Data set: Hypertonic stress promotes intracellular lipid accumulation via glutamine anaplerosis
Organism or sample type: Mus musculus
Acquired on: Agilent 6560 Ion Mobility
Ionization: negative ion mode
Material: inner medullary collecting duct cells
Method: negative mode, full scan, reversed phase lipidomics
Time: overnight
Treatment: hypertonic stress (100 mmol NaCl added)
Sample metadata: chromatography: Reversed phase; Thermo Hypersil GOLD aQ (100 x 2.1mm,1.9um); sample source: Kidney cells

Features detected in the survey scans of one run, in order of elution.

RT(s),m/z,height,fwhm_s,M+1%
945,991.064,8.4e3,16,-
946,830.596,2.2e4,51,-
946,387.014,1.5e4,63,-
946,861.054,1.1e4,32,-
946,251.002,1.0e4,14,-
946,1019.067,8.3e3,22,-
947,761.736,2.5e4,11,59
947,983.731,2.2e4,9,-
947,914.667,1.5e4,13,-
947,304.997,1.3e4,21,-
947,631.026,1.2e4,70,-
947,305.020,1.0e4,21,-
947,1025.064,8.9e3,16,-
948,926.713,1.5e4,8,-
948,264.991,1.2e4,39,-
948,695.034,1.1e4,30,-
948,224.998,1.1e4,41,-
948,978.752,9.2e3,4,-
949,1165.763,2.2e4,23,60
949,952.736,1.6e4,9,53
949,733.720,1.3e4,24,-
949,212.998,8.9e3,22,-
949,1021.064,8.8e3,11,-
949,1023.066,8.7e3,19,-
950,896.674,2.7e4,26,58
950,1191.779,2.6e4,23,66
950,521.023,1.2e4,43,-
950,964.699,1.0e4,7,-
950,1007.065,9.4e3,14,-
950,1001.064,8.0e3,16,-
951,1012.770,2.2e4,12,66
951,1035.762,1.7e4,11,69
951,483.019,1.4e4,41,-
951,299.000,1.4e4,35,-
951,242.988,1.3e4,34,-
951,329.004,1.2e4,35,-
951,847.053,1.2e4,44,-
951,311.169,1.1e4,32,-
951,243.005,8.7e3,13,-
951,1015.064,8.7e3,28,-
